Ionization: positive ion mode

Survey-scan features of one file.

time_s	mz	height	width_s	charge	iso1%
12	128.0	1.7e6	25	-	-
33	205.0	8.3e5	33	-	-
39	145.7	1.8e6	8	-	-
45	145.7	1.8e6	25	-	-
51	196.0	8.5e5	29	-	-
60	128.0	1.7e6	25	-	-
66	145.7	1.7e6	14	-	-
74	203.0	1.1e6	14	-	-
84	145.7	1.8e6	56	-	-
88	128.0	1.8e6	14	-	-
97	203.0	1.3e6	12	-	-
99	205.0	7.4e5	12	-	-
113	128.0	1.7e6	14	-	-
144	145.7	1.8e6	35	-	-
146	205.0	8.8e5	19	-	-
150	177.0	9.2e5	16	-	-
154	238.0	5.8e5	19	-	-
181	177.0	4.7e5	16	-	-
187	196.0	8.8e5	16	-	-
189	205.0	1.0e6	16	-	-
206	203.0	1.4e6	12	-	-
214	177.0	5.8e5	25	-	-
220	128.0	1.5e6	9	-	-
248	205.0	9.3e5	23	-	-
254	196.0	8.4e5	18	-	-
274	205.0	1.1e6	25	-	-
285	179.0	5.5e5	16	-	-
301	145.7	1.9e6	182	-	-
320	128.0	3.6e5	12	-	-
322	203.0	1.4e6	53	-	-
322	205.0	1.1e6	35	-	-
322	238.0	8.5e5	14	-	-
326	160.0	4.9e5	16	-	-
344	186.0	1.5e6	27	-	-
357	205.0	1.1e6	10	-	-
367	145.7	1.8e6	18	-	-
371	236.2	2.7e6	10	-	-
377	203.0	1.2e6	21	-	-
383	145.7	1.8e6	43	-	-
386	164.0	8.2e5	16	-	-
386	177.0	7.5e5	23	-	-
388	128.0	1.7e6	14	-	-
412	177.0	9.5e5	21	-	-
414	196.0	6.9e5	35	-	-
416	145.7	1.7e6	10	-	-
418	186.0	1.8e6	12	-	-
421	160.0	4.8e5	12	-	-
449	177.0	9.8e5	16	-	-
451	128.0	1.7e6	10	-	-
453	160.0	8.5e5	16	-	-
455	196.0	5.9e5	10	-	-
455	154.0	4.2e5	14	-	-
460	1428.9	4.9e5	19	-	-
476	145.7	1.8e6	31	-	-
480	179.0	5.7e5	16	-	-
484	186.0	1.9e6	10	-	-
486	177.0	7.9e5	10	-	-
503	1258.9	4.4e5	21	-	-
507	145.7	1.8e6	72	-	-
519	203.0	1.6e6	14	-	-
521	177.0	8.1e5	14	-	-
523	128.0	1.8e6	27	-	-
548	203.0	2.2e6	12	-	-
548	205.0	1.1e6	12	-	-
550	104.5	4.9e5	151	-	-
573	177.0	1.0e6	25	-	-
581	160.0	1.0e6	19	-	-
585	196.0	6.7e5	21	-	-
604	177.0	1.0e6	25	-	-
616	203.0	2.2e6	25	-	-
616	179.0	7.6e5	16	-	-
624	145.6	1.8e6	60	-	-
649	145.6	1.8e6	14	-	-
655	128.0	1.6e6	12	-	-
667	145.6	1.8e6	15	-	-
670	205.0	9.1e5	15	-	-
703	179.0	5.7e5	33	-	-
707	177.0	9.5e5	23	-	-
709	238.0	9.2e5	25	-	-
709	196.0	9.1e5	47	-	-
715	145.6	1.7e6	21	-	-
721	203.0	2.5e6	43	-	-
723	205.0	1.2e6	43	-	-
734	236.0	8.9e5	43	-	-
740	145.6	1.9e6	21	-	-
750	128.0	1.7e6	12	-	-
767	145.6	1.8e6	49	-	-
773	186.0	1.9e6	23	-	-
781	177.0	1.1e6	56	-	-
781	164.0	4.8e5	23	-	-
785	236.0	1.2e6	27	-	-
797	205.0	1.2e6	56	-	-
797	238.0	8.4e5	19	-	-
804	145.6	1.8e6	14	-	-
806	203.0	2.1e6	56	-	-
812	145.6	1.8e6	45	-	-
812	236.0	6.6e5	21	-	-
841	128.0	1.8e6	10	-	-
851	177.0	1.1e6	27	-	-
855	179.0	6.5e5	14	-	-
863	236.0	7.9e5	21	-	-
874	128.0	4.0e5	17	-	-
878	293.2	3.4e6	9	-	-
884	145.6	1.8e6	58	-	-
917	145.6	1.8e6	23	-	-
923	128.0	1.7e6	16	-	-
930	145.6	1.7e6	10	-	-
944	164.0	4.5e5	14	-	-
977	145.5	1.8e6	58	-	-
1012	145.5	1.8e6	33	-	-
1030	128.0	1.8e6	10	-	-
1043	128.0	1.7e6	12	-	-
1047	145.5	1.8e6	12	-	-
1065	145.5	1.8e6	33	-	-
1088	128.0	5.1e5	16	-	-
1092	145.5	1.8e6	31	-	-
1107	158.0	5.2e6	10	-	-
1107	141.0	4.0e6	8	-	-
1137	145.5	1.9e6	47	-	-
1144	128.0	1.3e6	14	-	-
1152	160.0	7.7e5	19	-	-
1158	177.0	9.8e6	10	-	-
1164	145.5	1.8e6	23	-	-
1183	145.5	1.7e6	19	-	-
1203	104.5	5.4e5	552	-	-
1216	128.0	1.7e6	14	-	-
1218	145.5	1.8e6	16	-	-
1238	128.0	5.2e5	12	-	-
1273	128.0	5.3e5	21	-	-
1304	145.5	1.8e6	105	-	-
1317	128.0	1.5e6	10	-	-
1358	104.5	5.2e5	210	-	-
1403	128.0	1.6e6	23	-	-
1434	128.0	1.7e6	12	-	-
1447	145.4	1.7e6	10	-	-
1463	128.0	1.8e6	10	-	-
1508	177.0	6.1e5	12	-	-
1512	186.0	1.5e6	19	-	-
1521	128.0	1.6e6	12	-	-
1539	145.4	1.9e6	107	-	-
1576	145.4	1.8e6	39	-	-
1599	203.0	7.1e5	19	-	-
1617	128.0	1.7e6	14	-	-
1632	145.4	1.7e6	31	-	-
1659	128.0	1.7e6	29	-	-
1669	145.4	1.8e6	68	-	-
1731	145.4	1.8e6	74	-	-
1749	128.0	1.5e6	14	-	-
1770	128.0	1.6e6	14	-	-
1780	128.0	1.6e6	25	-	-
